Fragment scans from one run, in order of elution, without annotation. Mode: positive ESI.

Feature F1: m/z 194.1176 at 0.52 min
strong: 194.1190. weak: 89.0600 91.0517 97.0285 101.0566 102.0533 121.0250 130.0706 133.0834 135.0819 144.0097 146.9827 147.0275 148.0536 152.1168 160.0365 161.0663 163.0426 165.0126 167.0454 168.0015 168.9242 169.9521 170.9776 171.0380 171.9587 173.0412 174.0499 175.0319 178.0208 183.0172 183.1190 186.0819 188.0285 188.9737 190.0386.

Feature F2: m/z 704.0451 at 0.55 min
strong: 644.0037 645.0179. weak: 186.8485 244.9262 260.9084 269.8989 289.9689 300.9300 306.8673 332.9826 360.9085 366.9227 367.0128 368.4051 388.9068 401.9497 431.0925 437.9136 470.0445 480.4005 492.9638 503.8875 550.4278 561.9296 571.9069 582.0038 589.0478 600.7885 602.0405 622.0331 637.9781 643.9351 646.0192 685.9760.

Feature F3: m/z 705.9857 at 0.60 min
strong: 644.0085 645.0112. weak: 192.8881 211.0995 222.9886 240.9673 290.8829 346.9982 358.9968 389.0006 400.9060 417.8612 431.0641 433.1104 490.9228 500.1183 500.7151 520.9557 556.9364 560.8911 562.8575 602.0531 602.8942 603.0185 609.2579 621.9233 622.0653 643.8455 645.9803 647.0268 653.1455.

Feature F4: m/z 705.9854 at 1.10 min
strong: 644.0125. weak: 206.9716 241.1484 247.0162 270.9236 274.9053 324.0206 344.1771 345.9723 368.7968 377.9076 384.8907 411.0068 432.7343 526.9988 566.9040 585.2634 587.0285 601.9816 602.0222 604.0428 622.0283 623.0112 643.9091 644.1544 645.0175 648.0228 648.9300 674.8799 705.9775.

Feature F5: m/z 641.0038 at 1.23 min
strong: 241.0725 332.9470 369.9855 445.2306 602.0410 641.0001. weak: 115.0377 178.9583 188.8541 203.0394 224.9796 266.9290 282.9144 300.9442 307.9273 308.9896 357.0409 372.9558 374.1698 379.0280 403.9185 415.9651 448.0305 459.0167 470.9389 542.9958 583.0089 615.9780 622.0013.

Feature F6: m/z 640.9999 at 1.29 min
strong: 248.9150 264.9557 276.0326 276.9744 297.7576 316.9324 347.1051 384.9881 404.9663 409.4425 472.1929 502.9841 546.9634 584.9251 602.0276. weak: 387.8570 420.9405 476.9912 541.9877 554.9886 618.9913.

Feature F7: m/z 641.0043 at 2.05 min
strong: 204.1113 479.4395 602.0287 640.9968. weak: 168.0029 183.0936 219.9609 311.1766 324.0184 360.8522 373.4341 395.0030 408.9114 431.0667 431.5014 435.3120 490.9655 494.9991 502.7682 505.0571 516.4785 528.2488 532.0915 542.0014 545.9919 564.0361 578.9520 610.1512 638.6756.

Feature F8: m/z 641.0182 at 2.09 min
strong: 247.9324 261.1089 269.9630 274.9742 308.9917 315.1441 360.2646 370.9620 381.8108 384.9746 407.0988 417.0360 421.1438 435.3692 446.0086 456.9585 460.9146 465.0604 471.5388 517.9818 527.8609 530.4970 549.0543 557.4178 585.9673 602.0123 619.7025.

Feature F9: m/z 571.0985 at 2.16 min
strong: 301.0730 302.0758. weak: 199.9678 226.0294 231.9994 253.9866 258.9564 279.1057 290.0118 291.1668 293.0102 293.1216 295.0021 300.9715 303.0703 304.0824 320.0854 325.0522 327.0079 335.0495 362.9626 371.0460 403.1333 409.9812 419.0870 424.9172 429.0339 450.3063 465.0449 524.1292 541.0357 553.1738.

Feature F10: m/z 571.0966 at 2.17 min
strong: 301.0719. weak: 136.0405 146.0719 205.0525 231.9931 271.0275 279.0866 292.9822 293.0137 294.0238 297.9601 301.0149 301.3013 302.0757 303.0658 311.0308 319.0877 336.9197 342.1018 349.0246 385.9349 401.0299 432.9505 435.9963 493.0538 498.9509 502.9796 527.0847.

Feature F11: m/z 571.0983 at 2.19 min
strong: 293.0121 301.0723. weak: 116.0282 226.0220 235.9831 255.0003 274.9526 294.0161 295.0120 295.1419 300.9956 302.0785 303.0695 311.0270 319.0912 323.0391 326.9860 342.0869 345.9088 363.0075 367.9878 401.0596 403.0103 417.0244 431.0512 448.0189 449.9597 462.0756 477.7850 510.7716 512.5988 516.2735 521.3290.

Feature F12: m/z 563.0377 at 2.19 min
strong: 293.0139. weak: 130.8854 156.0113 195.9709 201.0392 213.9751 247.9322 250.0144 271.0304 272.0099 279.0973 294.0157 295.0113 301.9936 308.9712 311.0258 312.0255 319.9942 324.1344 334.9887 345.0002 349.9849 364.0020 364.9433 365.0142 368.0247 399.0215 410.2072 431.5024 467.2534 467.7428 470.9337 503.2934 513.4951 524.4856 545.0021.

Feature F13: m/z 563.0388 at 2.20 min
strong: 293.0121 294.0148. weak: 153.0571 156.0090 221.0697 231.9848 247.1365 260.9629 271.0317 272.0003 274.0000 281.1681 291.1143 291.1998 293.1337 295.0075 295.1824 296.0620 311.0300 320.2071 323.9743 324.1754 345.0118 363.0073 388.9438 399.0723 400.9959 404.1647 425.0121 430.2599 442.5308 486.9853 491.0700 493.0262 519.9553 552.1142.

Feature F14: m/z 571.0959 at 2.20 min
strong: 301.0717. weak: 156.0114 157.0181 255.1442 263.9711 289.9907 293.0183 293.1779 294.0170 295.0143 297.1745 301.0195 302.0767 303.0641 305.1852 310.9677 319.0751 330.9136 344.9972 356.2874 363.9782 420.9688 422.2509 422.7642 439.0478 442.0338 457.0466 457.2013 459.0841 461.7747 466.9502 479.0542 531.0184 535.9979 551.2491 568.5594.

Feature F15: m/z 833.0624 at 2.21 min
strong: 293.0137 311.0264. weak: 177.0865 185.0448 195.0944 203.1096 227.1158 234.8970 285.9485 294.0070 295.0108 342.2238 346.8515 443.0121 444.9734 474.0053 492.0338 495.9505 526.5453 539.9870 549.9154 562.4802 563.0362 565.9849 573.4637 590.3599 626.2542 647.9903 652.9728 655.4137 693.9040 695.0343 733.0543 749.9970 822.3945 826.1035.

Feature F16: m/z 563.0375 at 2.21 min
strong: 293.0136. weak: 81.0686 156.0134 167.0882 211.1307 245.0493 288.0054 293.1855 294.0167 295.0140 296.0075 311.0248 319.3978 345.0019 353.4323 356.0126 395.9974 397.0804 401.1699 401.9314 422.0183 422.9166 433.1745 434.6820 445.0999 463.4944 468.2218 469.5394 472.9179 499.0233 529.0905 538.8951 554.8507 561.2804.

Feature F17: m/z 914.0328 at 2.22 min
strong: 293.0135 644.0209 846.1409. weak: 133.1062 146.0221 157.0622 259.1838 293.2206 293.9810 294.0145 294.0515 295.0087 295.0312 319.1902 378.8923 429.9361 465.2754 478.8508 482.4005 483.4085 485.4726 493.7710 500.9349 517.8521 572.8597 576.1213 595.8394 613.3239 627.0633 645.0168 717.9594 722.5931 739.0006 743.9694 761.9828 779.4755.

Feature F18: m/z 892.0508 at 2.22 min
strong: 156.0093 271.0311 622.0325. weak: 157.0106 215.9911 250.9320 254.9363 255.1116 272.0351 273.0273 273.1611 290.9277 329.7245 341.2146 342.1989 394.9227 398.9686 407.9183 463.7014 476.0065 502.9132 536.4676 540.0120 558.0181 615.6039 623.0316 624.0498 644.0099 645.8287 687.4166 692.9634 747.3499 767.9746 803.1573 824.9346 826.6094.

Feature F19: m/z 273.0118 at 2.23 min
strong: 108.0447 156.0115 157.0147 158.0073 271.0337. weak: 92.0501 93.0523 95.0340 109.0443 110.0537 116.0388 117.0319 159.0065 171.1085 173.0973 191.9585 197.9892 212.1408 239.0063 262.1021 267.0363 271.1075.

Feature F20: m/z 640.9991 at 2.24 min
strong: 148.0677 223.0602 276.9996 294.9638 305.9551 318.7964 345.9177 365.1553 366.0337 382.9612 395.9895 404.9559 437.2301 439.2955 461.0031 473.0214 490.9456 515.4554 534.7888 537.8784 538.4958 539.0151 540.0220 551.6235 569.0688 570.8751 573.2320 582.0278 603.0060 622.0253 625.3418 640.9924.

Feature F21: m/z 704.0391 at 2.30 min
strong: 644.0085. weak: 99.0047 253.9479 290.0341 292.9637 303.0453 324.0105 330.9688 346.8748 397.9690 399.4893 421.0757 423.4413 460.9657 472.9170 496.9619 508.5969 516.9286 517.9842 559.8516 572.9963 583.3461 597.7782 604.1749 604.9277 613.0351 613.9462 634.9797 640.9296 645.0057.

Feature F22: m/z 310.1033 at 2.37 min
strong: 282.0757 310.1067. weak: 127.0709 165.0653 172.1179 182.0618 199.0063 210.0630 210.0916 211.1640 217.0392 221.1471 223.0948 236.0142 238.0856 239.0875 262.9413.

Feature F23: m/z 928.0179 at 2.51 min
strong: 307.0049 308.9998 624.9943 644.0142. weak: 285.0166 287.0153 306.9099 306.9498 308.0082 309.9977 332.9247 376.9984 437.9489 445.4895 471.5524 472.0171 477.8659 485.9731 490.9967 515.9626 547.9427 606.9893 622.0739 625.9843 626.7930 626.9980 628.9421 645.0181 656.0118 683.8849 705.4075 742.5543 765.8813 798.9585 799.3860 809.7957.

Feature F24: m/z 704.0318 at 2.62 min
strong: 644.0062 645.0107. weak: 80.9492 98.9533 142.9536 186.8765 195.0791 204.0525 207.9160 243.9367 245.0053 289.9659 309.9439 317.0179 352.9666 359.1603 359.2531 363.1749 393.0850 394.9892 438.4030 445.2399 461.1834 480.9139 487.0326 488.6856 490.9646 508.5404 518.0088 529.1272 550.9858 562.9860 608.4029 622.0327 644.0793 702.3304.

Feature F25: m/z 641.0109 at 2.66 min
strong: 125.9896 209.0477 242.9858 262.8947 279.0706 296.9492 308.9948 350.8713 374.8913 377.0722 379.0058 389.2039 408.9670 438.9803 501.9846 518.8682 547.0288 554.0005 577.5413 585.0266 602.0264 602.0748 605.2656 624.3044.

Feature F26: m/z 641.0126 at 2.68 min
strong: 143.9983 164.9830 190.9341 196.8651 216.9732 219.0215 256.9977 276.0016 292.9229 297.1299 315.0073 333.0074 344.9829 350.2215 353.9565 363.0080 415.4144 421.0421 447.0282 449.1598 462.9406 471.8221 486.0449 499.0426 531.4546 562.3953 562.9869 585.0358 585.6334 602.0262 602.9924.

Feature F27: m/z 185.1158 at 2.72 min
strong: 163.1117 185.1150. weak: 75.0245 117.9357 121.1046 131.0019 135.0839 145.1241 146.9589 161.0969 167.1026 181.1238 182.1293.

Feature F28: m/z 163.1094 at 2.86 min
strong: 77.0020 102.0134 107.0716 119.0412 122.0475 128.0489 137.0569 140.0648 141.0394 146.0529 148.0556 149.0607 151.0697 160.0625. weak: 87.0427 107.0180 109.0202 138.0562 139.8319.

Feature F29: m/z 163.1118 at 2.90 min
strong: 93.0359 116.9662 127.0967 131.0561 139.0507 140.0607 142.0235 150.0603 160.0620.

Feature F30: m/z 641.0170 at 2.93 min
strong: 201.0573 248.9295 255.1561 267.9515 302.0306 315.0775 328.9393 341.0104 393.9708 410.9835 419.2448 431.9252 457.5295 459.3471 493.9868 496.0268 499.0793 500.5007 501.0959 507.5029 508.5942 511.1081 514.9346 519.0073 528.0725 551.1185 553.2462 566.1353 568.0776 568.9151 602.0262 605.7678 618.8443 622.0334 632.7048 639.3534.

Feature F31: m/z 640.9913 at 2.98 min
strong: 212.9179 218.0102 218.9727 277.8648 288.0109 303.9776 316.9760 336.8830 361.9501 391.2465 392.1613 393.9611 400.0376 451.9225 467.0015 483.0901 493.9945 499.0001 514.9398 522.0042 530.0102 540.9890 548.0927 550.1611 571.8029 581.9968 600.3041 602.0226 603.0252 606.9677.

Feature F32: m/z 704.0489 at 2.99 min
strong: 644.0058. weak: 209.0869 219.0141 222.0750 268.9310 334.0490 386.3446 417.1847 431.1299 434.9748 446.4220 464.9946 477.1317 499.0115 519.2992 519.5308 521.3212 528.8480 539.9835 554.0781 558.9304 574.0978 602.0269 610.9185 622.0381 622.9156 631.1066 641.6136 642.1677 642.8752 643.3843 643.8268 645.0126.

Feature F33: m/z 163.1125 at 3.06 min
strong: 109.0110 128.0470 128.9957 129.0476 137.0556 138.0540 140.0302 140.0587 145.1060 148.0564 149.0611 159.0602 163.1160. weak: 84.9601 107.0542 149.9581 151.0643.

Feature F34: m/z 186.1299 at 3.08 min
strong: 163.1151 164.1177 181.1265 186.1309. weak: 78.0061 79.0197 112.9913 118.9420 119.0509 127.0907 144.0375 144.0686 145.1004 164.0585 170.0009 176.0549 181.0070 182.1306.

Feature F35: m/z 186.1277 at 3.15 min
strong: 145.1086 163.1149 164.1194 181.1241. weak: 75.0267 91.0604 93.0325 99.0431 101.0599 107.0475 109.0645 114.9543 127.0958 128.0944 143.0649 163.0880 168.1228 169.0738 170.0583 175.0453 186.1269.

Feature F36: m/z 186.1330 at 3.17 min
strong: 163.1133 181.1222. weak: 75.0260 79.0155 81.0717 84.9597 93.0381 95.0164 127.0227 127.0950 128.1133 131.9729 144.9919 145.1040 156.9718 162.0026 163.0671 164.0571 164.1203 165.0045 176.0199 177.0743 180.9972 181.1529 182.1152 186.1309.

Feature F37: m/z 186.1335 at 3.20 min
strong: 163.1151 181.1263 186.1296. weak: 75.0234 77.0061 79.0221 101.0496 116.0509 145.0509 145.1004 154.0611 167.1066 169.0854 182.1266.

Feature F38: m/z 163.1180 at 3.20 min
strong: 75.0499 86.0047 89.0047 119.0161 127.0330 127.0969 133.0302 135.0550 140.0590 146.0575 148.9991 149.0648 150.9268 160.0647.

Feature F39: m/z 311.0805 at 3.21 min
strong: 156.0762 311.0833. weak: 92.0417 97.0413 108.0168 108.0429 109.0387 127.0479 144.0541 154.0611 156.0089 157.0162 173.0582 177.9435 180.0217 183.1275 186.9900 189.0778 202.8721 209.1250 218.0191 224.0789 242.0064 245.1059 249.0360 252.1251 271.0472 274.9812 283.0230 292.0922 292.1233 293.0692 297.6857 300.0760 309.1668 309.2025.

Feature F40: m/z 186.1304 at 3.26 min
strong: 145.1004 163.1152 181.1227. weak: 77.0064 89.0430 99.0520 121.0662 146.9608 164.1202 167.0246 168.1028 182.1383 184.0649.
